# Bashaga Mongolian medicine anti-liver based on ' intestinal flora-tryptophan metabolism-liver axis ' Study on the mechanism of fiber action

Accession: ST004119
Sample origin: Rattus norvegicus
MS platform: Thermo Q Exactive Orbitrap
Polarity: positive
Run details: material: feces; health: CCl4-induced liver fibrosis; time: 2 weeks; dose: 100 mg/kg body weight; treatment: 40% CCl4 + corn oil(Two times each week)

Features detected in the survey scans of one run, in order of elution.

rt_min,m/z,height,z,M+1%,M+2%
6.28,225.164,3.8e5,-,-,-
6.28,167.107,3.7e5,-,-,-
6.28,447.272,3.6e5,-,-,-
6.28,435.347,3.5e5,-,-,-
6.28,338.342,3.5e5,-,-,-
6.28,518.279,3.4e5,-,-,-
6.28,461.362,3.4e5,-,-,-
6.28,333.263,3.3e5,-,-,-
6.28,489.282,3.2e5,-,-,-
6.28,501.354,3.2e5,-,-,-
6.28,143.086,3.1e5,-,-,-
6.28,491.298,2.9e5,-,-,-
6.28,344.316,2.7e5,-,-,-
6.28,519.312,2.6e5,-,-,-
6.28,449.288,2.4e5,-,-,-
6.28,443.276,2.3e5,-,-,-
6.28,533.308,2.2e5,-,-,-
6.32,435.325,1.1e6,-,-,-
6.32,205.159,7.4e5,-,-,-
6.32,233.190,5.0e5,-,-,-
6.32,441.224,4.7e5,-,-,-
6.32,266.284,4.1e5,-,-,-
6.32,398.314,3.0e5,-,-,-
6.35,314.305,1.7e6,1,17,-
6.35,335.258,1.4e6,-,-,-
6.35,398.326,3.6e5,-,-,-
6.35,245.190,3.3e5,-,-,-
6.35,417.300,3.0e5,-,-,-
6.39,328.321,8.7e5,-,-,-
6.39,325.252,8.6e5,-,-,-
6.39,361.273,7.2e5,-,-,-
6.39,598.337,6.8e5,-,-,-
6.42,449.335,1.8e6,-,-,-
6.42,819.511,1.4e6,-,-,-
6.42,247.140,1.3e6,2,25,-
6.42,319.242,1.3e6,-,-,-
6.42,298.310,1.0e6,-,-,-
6.42,256.145,9.9e5,-,-,-
6.42,575.489,8.1e5,-,-,-
6.42,259.169,6.9e5,-,-,-
6.42,529.256,6.2e5,-,-,-
6.42,528.317,5.9e5,-,-,-
6.42,358.294,4.6e5,-,-,-
6.42,289.180,4.5e5,-,-,-
6.42,505.411,3.6e5,-,-,-
6.42,386.326,3.3e5,-,-,-
6.42,436.342,3.1e5,-,-,-
6.42,533.381,3.1e5,-,-,-
6.42,345.279,3.0e5,-,-,-
6.46,391.258,1.7e6,-,-,-
6.46,421.318,1.6e6,-,-,-
6.46,488.230,1.6e6,1,33,-
6.46,486.230,1.3e6,1,30,-
6.46,582.342,1.3e6,-,-,-
6.46,353.247,1.3e6,1,24,-
6.46,346.331,1.3e6,1,25,-
6.46,373.249,1.1e6,-,-,-
6.46,265.151,8.7e5,-,-,-
6.46,267.654,8.6e5,-,-,-
6.46,276.659,8.1e5,-,-,-
6.46,255.127,7.5e5,-,-,-
6.46,527.384,6.8e5,-,-,-
6.46,268.155,4.9e5,-,-,-
6.46,239.152,4.4e5,-,-,-
6.46,331.207,2.3e5,-,-,-
6.46,527.233,2.2e5,-,-,-
6.49,323.222,1.9e6,-,-,-
6.49,452.421,1.7e6,1,34,-
6.49,457.367,1.3e6,-,-,-
6.49,146.060,1.1e6,-,-,-
6.49,330.336,1.0e6,-,-,-
6.49,427.354,1.0e6,-,-,-
6.49,616.426,9.0e5,1,29,-
6.49,162.055,8.9e5,-,-,-
6.49,208.060,8.6e5,-,-,-
6.49,421.346,8.3e5,-,-,-
6.49,406.331,8.2e5,-,-,-
6.49,305.211,5.6e5,-,-,-
6.49,205.086,3.1e5,-,-,-
6.49,599.340,2.4e5,-,-,-
6.49,124.087,2.0e5,-,-,-
6.49,364.233,2.0e5,-,-,-
6.53,390.321,1.4e6,1,24,-
6.53,440.277,1.3e6,-,-,-
6.53,437.194,9.7e5,-,-,-
6.53,620.319,7.5e5,1,29,-
6.53,457.254,5.3e5,-,-,-
6.53,401.305,4.8e5,-,-,-
6.53,196.017,2.8e5,-,-,-
6.53,190.050,2.8e5,-,-,-
6.53,311.221,2.8e5,-,-,-
6.57,295.227,1.6e6,1,15,-
6.57,337.235,1.5e6,1,22,-
6.57,165.091,8.3e5,-,-,-
6.57,319.190,7.8e5,-,-,-
6.57,347.222,6.4e5,-,-,-
6.57,434.337,5.2e5,-,-,-
6.57,320.295,4.1e5,-,-,-
6.57,280.235,4.0e5,-,-,-
6.57,533.292,3.0e5,-,-,-
6.57,118.123,2.8e5,-,-,-
6.57,191.107,2.4e5,-,-,-
6.60,499.340,1.2e6,1,40,-
6.60,424.342,1.1e6,-,-,-
6.60,584.430,6.1e5,1,31,-
6.60,801.526,4.1e5,-,-,-
6.60,452.323,3.3e5,-,-,-
6.60,225.185,3.2e5,-,-,-
6.60,171.993,3.0e5,-,-,-
6.60,146.980,2.4e5,-,-,-
6.60,272.240,2.1e5,-,-,-
6.64,448.325,1.6e6,-,-,-
6.64,411.250,1.5e6,-,-,-
6.64,411.289,1.3e6,1,27,-
6.64,406.295,9.4e5,1,24,-
6.64,325.253,7.2e5,-,-,-
6.64,445.304,6.0e5,-,-,-
6.64,401.269,4.7e5,-,-,-
6.64,403.247,4.6e5,-,-,-
6.64,144.066,3.7e5,-,-,-
6.64,268.300,3.5e5,-,-,-
6.64,251.200,2.6e5,-,-,-
6.64,281.295,2.5e5,-,-,-
6.64,379.299,1.9e5,-,-,-
6.68,295.190,9.4e5,-,-,-
6.68,488.318,5.3e5,-,-,-
6.68,102.536,3.3e5,-,-,-
6.68,443.241,1.9e5,-,-,-
6.71,219.138,1.9e6,-,-,-
6.71,314.305,1.7e6,1,22,-
6.71,449.326,9.9e5,-,-,-
6.71,482.363,9.3e5,-,-,-
6.71,227.179,9.3e5,-,-,-
6.71,630.405,8.9e5,1,35,-
6.71,485.325,7.6e5,1,46,-
6.71,335.219,6.2e5,-,-,-
6.71,340.321,6.0e5,-,-,-
6.71,488.373,5.5e5,-,-,-
6.71,111.522,5.2e5,-,-,-
6.71,287.200,5.1e5,-,-,-
6.71,599.392,4.9e5,-,-,-
6.71,345.242,4.6e5,-,-,-
6.71,120.026,2.7e5,-,-,-
6.71,242.284,2.3e5,-,-,-
6.71,150.027,2.2e5,-,-,-
6.71,195.994,2.0e5,-,-,-
6.75,455.352,1.8e6,1,27,-
6.75,542.317,1.5e6,1,27,-
6.75,399.289,1.3e6,1,27,-
6.75,440.324,1.0e6,-,-,-
6.75,437.341,9.7e5,1,29,-
6.75,476.373,8.7e5,-,-,-
6.75,405.312,8.6e5,1,25,-
6.75,122.097,6.8e5,-,-,-
6.75,445.278,6.8e5,-,-,-
6.75,421.309,6.7e5,1,31,-
6.75,612.322,5.2e5,-,-,-
6.75,385.310,5.1e5,-,-,-
6.75,387.253,5.1e5,-,-,-
6.75,102.092,4.5e5,-,-,-
6.75,113.017,4.4e5,-,-,-
6.75,466.353,4.1e5,-,-,-
6.75,200.247,4.0e5,-,-,-
6.75,427.246,3.4e5,-,-,-
6.75,267.232,3.2e5,-,-,-
6.75,774.410,3.1e5,-,-,-
6.75,330.264,3.1e5,-,-,-
6.75,700.410,2.9e5,-,-,-
6.75,547.272,2.9e5,-,-,-
6.75,143.981,2.9e5,-,-,-
6.75,452.277,2.7e5,-,-,-
6.75,455.278,2.4e5,-,-,-
6.75,111.985,2.4e5,-,-,-
6.75,499.303,2.3e5,-,-,-
6.78,461.363,2.5e6,1,31,-
6.78,471.347,1.7e6,-,-,-
6.78,517.350,1.5e6,1,29,-
6.78,300.289,1.4e6,-,-,-
6.78,145.101,1.3e6,-,-,-
6.78,207.138,8.7e5,-,-,-
6.78,231.174,7.2e5,-,-,-
6.78,341.247,7.1e5,-,-,-
6.78,489.357,5.6e5,-,-,-
6.78,335.185,5.5e5,-,-,-
6.78,358.331,5.3e5,-,-,-
6.78,477.321,4.6e5,-,-,-
6.78,513.319,4.3e5,-,-,-
6.78,462.258,3.7e5,-,-,-
6.78,273.184,3.6e5,-,-,-
6.78,524.371,3.4e5,-,-,-
6.78,225.148,3.2e5,-,-,-
6.78,389.318,2.7e5,-,-,-
6.78,491.299,2.7e5,-,-,-
6.78,597.320,2.5e5,-,-,-
6.78,381.278,2.4e5,-,-,-
6.78,186.981,2.2e5,-,-,-
6.78,307.263,2.1e5,-,-,-
6.78,326.196,2.0e5,-,-,-
6.78,511.340,1.9e5,-,-,-
6.82,310.310,2.5e6,-,-,-
6.82,377.320,2.2e6,1,28,-
6.82,187.148,2.2e6,1,14,-
6.82,189.164,2.2e6,1,14,-
6.82,395.331,2.2e6,1,28,-
6.82,251.164,2.0e6,-,-,-
6.82,201.164,2.0e6,1,19,-
6.82,408.311,1.8e6,-,-,-
6.82,173.133,1.8e6,1,14,-
6.82,175.148,1.7e6,-,-,-
6.82,665.459,1.7e6,1,34,-
6.82,203.179,1.5e6,-,-,-
6.82,161.132,1.4e6,-,-,-
6.82,135.080,1.3e6,-,-,-
6.82,284.295,1.2e6,-,-,-
6.82,231.138,9.2e5,-,-,-
6.82,449.287,8.7e5,-,-,-
6.82,119.086,8.4e5,-,-,-
6.82,265.180,8.2e5,-,-,-
6.82,317.175,6.5e5,-,-,-
6.82,235.133,6.5e5,-,-,-
6.82,359.258,6.4e5,-,-,-
6.82,199.148,5.2e5,-,-,-
6.82,207.174,5.1e5,-,-,-
6.82,185.133,5.0e5,-,-,-
6.82,343.263,4.9e5,-,-,-
6.82,357.167,4.9e5,-,-,-
6.82,663.443,4.5e5,-,-,-
6.82,205.122,4.1e5,-,-,-
6.82,231.211,4.0e5,-,-,-
6.82,205.195,3.9e5,-,-,-
6.82,493.313,3.9e5,-,-,-
6.82,200.227,3.8e5,-,-,-
6.82,563.356,3.5e5,-,-,-
6.82,517.313,3.3e5,-,-,-
6.82,444.320,3.2e5,-,-,-
6.82,433.295,3.2e5,-,-,-
6.82,313.216,3.2e5,-,-,-
6.82,367.246,3.1e5,-,-,-
6.82,494.324,3.1e5,-,-,-
6.82,547.361,3.1e5,-,-,-
6.82,327.232,2.6e5,-,-,-
6.82,412.329,2.6e5,-,-,-
6.82,516.374,2.5e5,-,-,-
6.82,384.334,2.4e5,-,-,-
6.82,317.211,2.3e5,-,-,-
6.82,537.340,2.3e5,-,-,-
6.82,112.520,2.2e5,-,-,-
6.82,479.337,1.9e5,-,-,-
6.85,495.308,2.3e6,-,-,-
6.85,401.342,2.3e6,1,24,-
6.85,471.310,1.3e6,1,27,-
6.85,105.034,9.2e5,-,-,-
6.85,463.342,6.4e5,-,-,-
6.85,473.289,6.2e5,-,-,-
6.85,468.259,4.9e5,-,-,-
6.85,346.310,3.9e5,-,-,-
6.85,410.313,2.3e5,-,-,-
6.89,326.378,1.7e6,-,-,-
6.89,249.185,1.1e6,-,-,-
6.89,353.247,1.1e6,-,-,-
6.89,311.698,6.0e5,-,-,-
6.89,183.010,2.9e5,-,-,-
6.89,415.284,2.8e5,-,-,-
6.89,367.336,2.5e5,-,-,-
6.89,661.431,2.5e5,-,-,-
6.89,291.232,2.4e5,-,-,-
6.93,444.368,1.9e6,-,-,-
6.93,111.039,1.6e6,-,-,-
6.93,411.289,1.0e6,1,34,-
6.93,419.352,8.3e5,-,-,-
6.93,469.293,8.0e5,-,-,-
6.93,122.547,6.7e5,-,-,-
6.93,241.086,4.3e5,-,-,-
6.93,158.961,2.9e5,-,-,-
6.93,109.023,2.7e5,-,-,-
6.93,467.314,2.5e5,-,-,-
6.93,631.358,2.4e5,-,-,-
6.96,112.018,2.6e6,-,-,-
6.96,158.986,3.9e5,-,-,-
6.96,512.374,3.6e5,-,-,-
6.96,115.964,3.1e5,-,-,-
7.00,400.342,2.5e6,-,-,-
7.00,300.326,9.1e5,-,-,-
7.00,387.326,7.6e5,1,25,-
7.00,492.368,7.5e5,-,-,-
7.00,109.522,4.1e5,-,-,-
7.00,474.357,3.8e5,-,-,-
7.00,369.315,3.4e5,-,-,-
7.00,244.227,2.8e5,-,-,-
7.04,219.174,2.7e6,1,15,-
7.04,233.190,2.5e6,-,-,-
7.04,391.336,2.1e6,-,-,-
7.04,193.159,1.7e6,-,-,-
7.04,325.237,1.2e6,-,-,-
7.04,205.159,1.0e6,-,-,-
7.04,191.179,8.7e5,-,-,-
7.04,251.128,7.9e5,-,-,-
7.04,397.346,7.7e5,1,21,-
7.04,317.284,7.4e5,-,-,-
7.04,301.252,7.3e5,-,-,-
7.04,299.273,6.9e5,-,-,-
7.04,111.522,6.6e5,-,-,-
7.04,261.221,6.2e5,-,-,-
7.04,247.206,5.5e5,-,-,-
7.04,307.227,5.0e5,-,-,-
7.04,283.242,4.4e5,-,-,-
7.04,309.242,4.2e5,-,-,-
7.04,245.190,4.0e5,-,-,-
7.04,285.257,3.7e5,-,-,-
7.04,231.211,3.7e5,-,-,-
7.04,259.206,3.4e5,-,-,-
7.04,287.237,3.2e5,-,-,-
7.04,385.273,3.0e5,-,-,-
7.04,383.294,2.9e5,-,-,-
7.04,184.003,2.7e5,-,-,-
7.04,179.143,2.7e5,-,-,-
7.04,221.190,2.6e5,-,-,-
7.04,201.976,2.5e5,-,-,-
7.04,125.096,2.4e5,-,-,-
7.04,437.193,2.1e5,-,-,-
7.04,464.319,2.0e5,-,-,-
7.04,299.237,2.0e5,-,-,-
7.07,551.359,1.6e6,-,-,-
7.07,429.261,1.5e6,-,-,-
7.07,330.336,1.2e6,-,-,-
7.07,573.340,8.6e5,-,-,-
7.07,181.014,7.8e5,-,-,-
7.07,144.982,6.2e5,-,-,-
7.07,427.208,6.0e5,-,-,-
7.07,165.983,5.1e5,-,-,-
7.07,515.296,4.8e5,-,-,-
7.07,353.268,4.7e5,-,-,-
7.07,407.279,4.7e5,-,-,-
7.07,549.342,4.3e5,-,-,-
7.07,132.531,4.2e5,-,-,-
7.07,128.143,3.9e5,-,-,-
7.07,281.247,3.6e5,-,-,-
7.07,339.252,3.5e5,-,-,-
7.07,381.348,3.4e5,-,-,-
7.07,319.226,3.0e5,-,-,-
7.07,263.237,2.5e5,-,-,-
7.07,423.289,2.4e5,-,-,-
7.07,153.011,2.0e5,-,-,-
7.07,674.468,2.0e5,-,-,-
7.11,431.315,2.5e6,1,31,-
7.11,439.357,2.1e6,1,36,-
7.11,544.339,1.5e6,-,-,-
7.11,131.534,9.8e5,-,-,-
7.11,156.991,9.6e5,-,-,-
7.11,146.118,8.0e5,-,-,-
7.11,309.206,6.1e5,-,-,-
7.11,202.244,6.0e5,-,-,-
7.11,427.284,5.7e5,-,-,-
7.11,200.229,4.1e5,-,-,-
7.11,223.988,3.8e5,-,-,-
7.11,414.308,3.1e5,-,-,-
7.11,153.993,2.7e5,-,-,-
7.11,172.206,2.3e5,-,-,-
7.11,274.274,2.3e5,-,-,-
7.11,207.017,2.2e5,-,-,-
7.14,586.379,2.0e6,-,-,-
7.18,451.320,2.5e6,-,-,-
7.18,469.331,2.4e6,-,-,-
7.18,395.331,2.1e6,-,-,-
7.18,411.358,1.6e6,-,-,-
7.18,487.341,1.1e6,-,-,-
7.18,558.462,7.3e5,-,-,-
7.21,478.292,2.4e6,-,-,-
7.21,107.085,2.1e6,-,-,-
7.21,199.148,1.4e6,-,-,-
7.21,135.080,1.4e6,-,-,-
7.21,433.291,1.4e6,-,-,-
7.21,515.371,1.3e6,-,-,-
7.21,357.457,1.2e6,-,-,-
7.21,620.298,9.6e5,-,-,-
7.21,433.330,8.3e5,-,-,-
7.21,123.117,6.5e5,-,-,-
7.21,666.461,5.6e5,-,-,-
7.25,163.112,2.7e6,-,-,-
7.25,196.395,2.5e6,-,-,-
7.25,211.148,2.5e6,-,-,-
7.25,411.329,2.4e6,-,-,-
7.25,189.127,2.4e6,-,-,-
7.25,315.232,2.4e6,-,-,-
7.25,237.185,2.4e6,-,-,-
7.25,229.159,2.3e6,-,-,-
7.25,192.065,2.1e6,-,-,-
7.25,185.132,2.1e6,-,-,-
7.25,843.508,2.1e6,1,33,-
7.25,109.101,2.1e6,-,-,-
7.25,289.216,2.1e6,-,-,-
7.25,311.273,2.0e6,-,-,-
7.25,843.634,2.0e6,-,-,-
7.25,203.143,1.7e6,-,-,-
7.25,117.070,1.6e6,-,-,-
7.25,143.085,1.6e6,-,-,-
7.25,169.122,1.5e6,-,-,-
7.25,564.331,1.5e6,-,-,-
7.25,183.117,1.4e6,-,-,-
7.25,273.185,1.4e6,-,-,-
